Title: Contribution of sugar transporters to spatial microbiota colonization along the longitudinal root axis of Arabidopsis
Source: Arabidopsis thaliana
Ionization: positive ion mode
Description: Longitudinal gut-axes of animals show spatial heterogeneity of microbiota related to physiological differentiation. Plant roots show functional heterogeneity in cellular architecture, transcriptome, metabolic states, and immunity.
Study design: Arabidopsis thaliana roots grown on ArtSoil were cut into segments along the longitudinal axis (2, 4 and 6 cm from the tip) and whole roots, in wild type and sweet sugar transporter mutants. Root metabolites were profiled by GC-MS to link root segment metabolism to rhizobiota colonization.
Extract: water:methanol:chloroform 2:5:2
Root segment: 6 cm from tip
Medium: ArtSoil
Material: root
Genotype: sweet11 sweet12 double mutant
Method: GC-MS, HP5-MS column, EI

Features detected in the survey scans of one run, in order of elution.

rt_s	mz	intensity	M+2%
748	591.2	3.0e3	-
748	592.2	2.1e3	-
748	295.0	2.1e3	-
748	341.0	5.2e3	29
748	326.1	4.4e3	-
749	271.0	2.8e3	12
749	226.1	2.5e3	-
750	245.1	5.9e3	-
750	327.9	2.5e3	-
750	267.0	7.9e3	25
750	207.0	7.7e3	19
750	327.0	6.4e3	-
750	399.0	2.8e3	-
750	324.9	2.5e3	-
750	489.0	2.3e3	-
750	384.9	3.5e3	-
750	359.0	2.6e3	-
750	339.0	2.4e3	-
750	415.0	1.0e4	27
750	231.1	2.2e3	-
753	217.1	5.3e3	-
753	243.1	3.6e3	-
758	307.1	4.5e3	-
759	245.1	4.3e3	-
760	171.0	2.5e3	-
760	90.0	2.2e3	-
760	114.1	9.0e3	-
760	191.0	4.0e3	-
760	174.0	3.8e3	-
760	98.0	3.1e3	-
760	242.1	2.8e3	-
760	230.0	2.5e3	-
760	119.0	2.3e3	-
760	159.1	1.9e4	-
760	217.1	1.5e4	-
760	115.1	1.3e4	-
760	333.1	1.2e4	27
760	215.1	1.1e4	-
760	348.2	1.1e4	16
760	243.1	9.4e3	-
760	204.1	9.0e3	-
760	216.1	8.2e3	-
760	118.1	8.2e3	-
760	172.0	7.3e3	-
760	203.0	7.2e3	-
760	128.0	6.8e3	-
760	144.0	6.1e3	-
760	316.1	5.1e3	21
760	169.1	4.7e3	-
760	129.0	4.6e3	-
760	101.0	4.4e3	-
760	102.0	4.3e3	-
760	160.0	4.0e3	-
760	199.0	3.1e3	-
760	125.0	2.8e3	-
760	99.0	2.3e3	-
760	206.1	2.2e3	-
760	158.0	2.0e3	-
760	213.1	1.5e4	-
760	103.0	1.2e4	-
760	72.1	8.6e3	-
760	214.1	5.3e3	-
760	244.1	3.9e3	-
760	305.1	3.5e3	-
760	84.0	3.5e3	-
760	86.0	2.8e3	-
760	246.1	2.8e3	-
760	229.1	2.8e3	-
760	205.1	2.8e3	-
760	61.0	2.5e3	-
760	173.0	2.3e3	-
760	170.0	2.1e3	-
761	271.0	5.0e3	-
761	221.1	4.4e3	-
761	307.1	4.0e3	-
761	451.0	2.5e3	-
765	174.1	5.4e3	-
766	231.0	2.0e3	-
768	197.1	2.3e3	-
769	103.0	1.9e4	-
769	217.1	1.9e4	-
769	205.1	3.4e3	-
769	307.1	1.3e4	16
769	189.0	5.8e3	-
769	160.0	2.0e3	-
769	233.0	2.0e3	-
770	277.1	3.2e3	17
770	169.0	2.3e3	-
770	187.1	2.1e3	-
771	204.0	3.8e3	-
771	90.1	6.3e3	-
771	84.0	8.1e3	-
771	158.0	6.2e3	-
771	229.1	5.9e3	-
771	230.1	2.8e3	-
772	157.1	8.4e3	-
772	83.1	7.5e3	-
772	139.0	2.8e3	-
772	275.1	3.8e3	-
772	257.0	2.2e3	-
772	140.0	2.1e3	-
772	172.1	2.0e3	-
772	243.0	2.3e3	-
772	220.1	2.2e3	-
774	224.1	3.1e3	-
774	166.0	5.8e3	-
774	181.0	3.1e3	-
774	169.0	2.2e3	-
774	128.1	1.9e4	-
774	232.1	7.0e3	17
774	109.0	5.8e3	-
774	216.0	4.1e3	-
774	98.0	3.6e3	-
774	188.0	3.4e3	-
774	316.1	2.9e3	-
774	114.0	2.4e3	-
774	240.0	2.3e3	-
774	301.1	2.0e3	-
774	116.1	1.7e4	-
774	85.0	1.1e4	-
774	183.1	4.7e3	-
774	211.0	4.3e3	-
774	110.0	4.0e3	-
774	144.0	3.2e3	-
774	255.1	2.9e3	-
774	273.1	2.7e3	-
775	292.2	1.2e4	11
775	145.0	3.6e3	-
775	307.1	2.2e3	-
775	261.1	2.2e3	-
775	190.0	2.2e3	-
775	129.0	1.5e4	-
775	306.1	6.0e3	-
775	221.1	5.8e3	-
775	288.1	4.5e3	16
775	165.0	2.4e3	-
775	243.0	2.2e3	-
775	275.1	7.1e3	-
778	321.1	3.5e3	-
778	82.1	2.6e3	-
778	179.1	2.5e3	-
778	96.0	2.3e3	-
778	81.0	2.3e3	-
778	66.9	2.2e3	-
778	97.1	1.7e4	-
778	160.0	7.9e3	-
778	231.1	5.4e3	-
778	189.0	5.3e3	-
778	99.1	4.5e3	-
778	123.1	3.6e3	-
778	98.1	3.5e3	-
778	83.1	3.4e3	-
778	137.1	2.9e3	-
778	95.0	2.1e3	-
778	258.1	4.9e3	-
778	115.0	3.9e3	-
778	144.1	3.9e3	-
778	259.1	3.0e3	-
778	142.0	2.8e3	-
778	180.1	2.5e3	-
778	154.0	2.4e3	-
778	161.0	2.1e3	-
778	114.0	2.0e3	-
778	362.2	1.1e4	17
778	230.1	1.1e4	-
778	102.1	1.1e4	-
778	128.0	7.7e3	-
778	111.0	2.5e3	-
778	162.0	2.0e3	-
778	232.1	3.5e3	-
779	204.0	4.0e3	-
779	257.1	3.2e3	-
779	245.1	3.8e3	-
779	255.0	4.2e3	-
779	219.1	3.6e3	-
779	309.1	1.3e4	12
779	345.1	5.4e3	23
779	145.0	4.4e3	-
780	319.1	2.1e3	-
780	307.1	2.5e3	-
781	113.1	1.3e4	-
781	114.1	9.2e3	-
781	86.1	5.5e3	-
781	98.0	3.2e3	-
781	138.9	2.5e3	-
781	224.1	2.3e3	-
781	267.0	3.2e3	-
781	236.0	2.1e3	-
782	103.0	1.2e4	-
782	272.1	2.8e3	-
782	189.0	1.7e4	-
782	133.0	1.1e4	-
782	117.0	8.1e3	-
782	143.0	7.1e3	-
782	101.0	5.8e3	-
782	161.0	5.0e3	-
782	155.0	4.9e3	-
782	171.0	4.3e3	-
782	190.0	4.2e3	-
782	142.0	3.9e3	-
782	116.0	3.9e3	-
782	317.1	3.0e3	-
782	177.0	2.5e3	-
782	273.1	2.4e3	-
782	159.0	2.3e3	-
782	231.0	2.3e3	-
782	169.0	2.0e3	-
782	243.1	8.1e3	-
782	244.1	4.7e3	-
782	81.0	3.0e3	-
782	245.1	2.9e3	-
782	203.0	2.2e3	-
782	332.1	2.1e3	-
783	170.0	2.2e3	-
783	362.1	2.2e3	-
783	128.0	6.1e3	-
784	70.0	3.9e3	-
784	242.2	9.6e3	-
784	207.0	1.6e4	-
784	341.0	6.5e3	-
784	208.0	4.4e3	-
784	429.0	2.1e3	29
785	295.1	1.5e4	20
785	281.0	1.2e4	18
785	369.1	7.1e3	29
785	355.0	3.2e3	-
785	342.0	2.8e3	-
785	326.9	2.7e3	-
785	208.9	2.2e3	-
785	173.0	3.1e3	-
785	269.1	3.7e3	-
786	157.1	2.9e3	-
786	180.0	2.1e3	-
787	212.1	2.2e3	-
788	197.1	4.0e3	-
791	416.1	2.4e3	22
792	430.1	2.1e3	-
794	299.0	2.9e3	-
795	208.0	2.7e3	-
795	190.1	1.6e4	-
795	304.1	1.0e4	-
795	202.1	6.8e3	-
795	305.1	6.2e3	-
795	119.0	4.0e3	-
795	84.0	3.7e3	-
795	288.1	3.6e3	-
795	212.1	3.6e3	-
795	231.1	3.3e3	-
795	246.1	3.0e3	-
795	173.0	2.9e3	-
795	98.0	2.4e3	-
795	247.1	2.0e3	-
795	100.0	1.6e4	-
795	344.2	1.6e4	-
795	139.1	1.2e4	-
795	345.2	1.2e4	-
795	211.1	1.2e4	-
795	113.0	1.0e4	-
795	329.1	1.0e4	-
795	72.1	9.6e3	-
795	301.1	8.9e3	21
795	230.1	8.6e3	-
795	221.1	8.6e3	15
795	132.0	8.0e3	-
795	115.0	7.8e3	-
795	245.1	7.8e3	-
795	419.2	7.6e3	22
795	200.1	7.4e3	-
795	291.1	7.3e3	-
795	114.0	7.2e3	-
795	158.0	6.9e3	-
795	214.1	6.0e3	-
795	434.2	5.9e3	21
795	145.0	5.7e3	-
795	346.2	5.7e3	-
795	140.0	4.9e3	-
795	330.1	4.6e3	-
795	255.1	4.5e3	-
795	112.0	4.3e3	-
795	260.1	4.2e3	-
795	347.1	3.7e3	-
795	201.0	3.6e3	-
795	331.1	3.5e3	-
795	215.1	3.4e3	-
795	170.1	3.4e3	-
795	163.0	3.2e3	-
795	177.0	3.2e3	-
795	86.0	3.0e3	-
795	61.0	2.9e3	-
795	271.1	2.7e3	-
795	141.1	2.7e3	-
795	213.1	2.6e3	-
795	257.0	2.4e3	-
795	83.0	2.3e3	-
796	332.2	1.7e4	16
796	306.1	7.7e3	-
796	244.1	7.1e3	-
796	143.0	6.9e3	-
796	422.2	6.3e3	18
796	159.0	4.3e3	-
796	144.0	4.3e3	-
796	161.0	3.8e3	-
796	135.0	3.8e3	-
796	292.1	3.6e3	-
796	395.2	2.7e3	-
796	116.0	1.5e4	-
796	153.0	7.6e3	-
796	160.0	7.5e3	-
796	142.0	6.7e3	-
796	175.0	6.1e3	-
796	99.0	4.7e3	-
796	87.0	4.5e3	-
796	154.1	1.9e4	-
796	89.0	1.5e4	-
796	118.0	1.1e4	-
796	90.0	4.3e3	-
796	65.0	2.0e3	-
796	76.0	1.5e4	-
796	185.1	9.4e3	-
796	91.0	7.9e3	-
796	93.0	7.2e3	-
796	63.0	6.7e3	-
796	88.0	5.0e3	-
796	64.0	3.6e3	-
796	62.0	3.2e3	-
796	176.0	2.2e3	-
797	174.1	1.8e4	-
798	257.1	3.3e3	-
802	271.1	2.6e3	11
802	240.1	2.9e3	-
803	295.0	4.2e3	-
803	351.2	2.5e3	-
804	305.1	3.4e3	-
804	146.0	2.6e3	-
805	217.1	5.2e3	-
805	205.1	5.5e3	-
806	116.0	1.1e4	-
806	101.0	3.9e3	-
806	161.0	4.8e3	-
809	259.0	5.0e3	21
809	259.1	5.7e3	19
809	349.1	4.3e3	19
809	203.1	2.3e3	-
810	171.0	1.2e4	-
810	186.0	5.1e3	-
811	243.1	1.3e4	-
811	104.0	2.5e3	-
811	322.1	2.2e3	18
811	307.1	1.1e4	14
811	393.2	3.8e3	-
811	277.1	3.2e3	-
811	103.0	1.9e4	-
811	319.1	1.0e4	16
811	394.2	1.0e4	21
811	189.0	8.8e3	-
811	305.1	4.4e3	-
811	511.2	2.9e3	-
811	117.0	1.1e4	-
811	306.1	3.0e3	-
812	266.1	3.3e3	-
812	315.1	1.3e4	-
812	370.1	8.5e3	-
812	211.0	7.8e3	-
812	387.1	6.0e3	-
812	256.0	5.1e3	-
812	341.0	4.2e3	-
812	373.1	3.7e3	24
812	328.1	3.7e3	-
812	241.0	3.3e3	-
812	314.1	2.8e3	-
812	285.0	2.6e3	20
812	445.2	1.1e4	21
812	371.1	3.5e3	-
812	389.1	2.3e3	18
812	225.0	2.6e3	-
813	344.2	8.2e3	-
813	86.0	4.5e3	-
813	87.0	2.7e3	-
813	142.1	1.8e4	-
813	115.0	1.7e4	-
813	188.1	1.5e4	-
813	132.0	1.4e4	-
813	72.1	1.3e4	-
813	146.1	1.2e4	-
813	101.0	1.1e4	-
813	140.0	8.6e3	-
813	173.1	7.2e3	-
813	112.0	6.3e3	-
813	274.1	6.3e3	-
813	102.0	5.5e3	-
813	61.0	4.7e3	-
813	202.1	4.3e3	-
813	213.0	3.2e3	-
813	214.1	2.9e3	-
813	190.0	2.9e3	-
813	153.0	2.9e3	-
814	216.1	1.3e4	-
814	228.1	1.1e4	-
814	244.1	1.0e4	-
814	83.0	9.8e3	-
